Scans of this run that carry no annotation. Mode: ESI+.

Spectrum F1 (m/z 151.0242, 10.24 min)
mz,intensity
151.025,56
132.033,26
128.019,39
123.117,34
123.080,36
109.101,52
109.065,41
107.086,30
105.070,79
95.086,100
93.070,31
81.070,72
79.055,28
67.055,31

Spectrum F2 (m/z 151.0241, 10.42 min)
mz,intensity
151.024,100
133.101,32
128.019,46
123.117,34
123.081,46
109.102,49
109.065,78
107.085,44
103.850,25
95.086,80
93.070,43
93.055,27
82.039,30
81.070,60
67.055,52

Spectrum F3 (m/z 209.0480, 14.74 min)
mz,intensity
203.938,100
69.447,71

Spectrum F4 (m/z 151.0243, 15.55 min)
mz,intensity
151.025,66
146.030,30
128.019,100
123.080,38
118.035,36
109.065,46
100.025,62
87.092,25
82.052,27
67.055,27

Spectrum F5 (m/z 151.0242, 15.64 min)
mz,intensity
151.024,100
146.030,38
128.019,88
123.964,31
109.065,25
105.070,37
100.024,44
95.086,41
82.014,41
81.946,26
81.070,40
75.044,30
69.033,27

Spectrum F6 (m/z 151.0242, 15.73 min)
mz,intensity
151.025,82
128.019,100
109.065,32
105.070,57
100.025,47
64.055,29

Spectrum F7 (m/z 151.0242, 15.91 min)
mz,intensity
151.024,100
148.977,32
140.982,58
128.019,60
123.081,43
117.966,42
116.967,37
109.102,33
109.065,36
105.070,33
100.025,49
95.086,39

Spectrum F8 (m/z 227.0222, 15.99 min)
mz,intensity
224.195,33
140.048,30
86.097,100
83.086,34
70.087,27
69.070,33
55.055,36

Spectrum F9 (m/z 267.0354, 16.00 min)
mz,intensity
267.034,24
265.021,24
252.983,28
247.010,10
229.001,32
227.021,18
223.238,11
209.837,8
91.058,100
73.047,97
69.071,7

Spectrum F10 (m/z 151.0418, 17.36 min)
mz,intensity
151.042,100
123.081,36
109.102,64
109.065,47
105.070,66
100.936,35
95.086,100
95.049,42
91.056,31
81.070,76

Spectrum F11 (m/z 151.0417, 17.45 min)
mz,intensity
151.042,100
133.065,40
123.081,50
109.102,65
109.065,51
105.070,38
100.936,49
95.086,90
93.055,36
91.058,30
81.070,81
75.044,51
73.048,34
68.912,24
67.055,65

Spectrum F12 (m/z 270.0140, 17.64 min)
mz,intensity
268.001,76
255.962,76
224.207,100

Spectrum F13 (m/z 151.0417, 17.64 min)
mz,intensity
151.042,100
123.080,39
116.879,29
109.102,62
109.065,34
105.070,35
100.936,71
95.086,84
93.055,57
91.058,32
81.071,81
75.044,32
56.948,27

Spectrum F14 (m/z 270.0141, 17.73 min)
mz,intensity
235.881,70
224.208,100
91.058,77
54.068,56

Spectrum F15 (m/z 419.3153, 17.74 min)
mz,intensity
149.023,91
85.102,48
71.086,100
57.071,49

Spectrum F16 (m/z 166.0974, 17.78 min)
mz,intensity
166.098,100
125.071,56
56.896,5

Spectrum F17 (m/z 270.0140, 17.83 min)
mz,intensity
224.067,100
183.048,72
73.047,74

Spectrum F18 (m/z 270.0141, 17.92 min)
mz,intensity
221.094,100
188.020,60
91.058,75
81.881,49

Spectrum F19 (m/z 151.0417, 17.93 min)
mz,intensity
151.042,100
141.980,37
123.080,59
109.102,56
109.065,86
100.936,63
95.086,99
95.050,44
95.034,38
91.058,35
81.071,61
77.024,41
75.044,69
73.048,34
69.058,48

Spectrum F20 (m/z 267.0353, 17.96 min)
mz,intensity
267.035,24
265.020,19
252.983,29
251.004,8
247.012,6
240.946,6
229.002,41
227.022,11
225.042,5
211.027,7
91.058,100
73.047,96

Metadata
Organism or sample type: Desmonostoc sp. PCC 7906
Acquired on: Q Exactive HF
Run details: extract: solid-phase extraction of supernatant; method: C18 reverse phase, positive ESI, Q Exactive HF; material: culture supernatant (SPE)
Title: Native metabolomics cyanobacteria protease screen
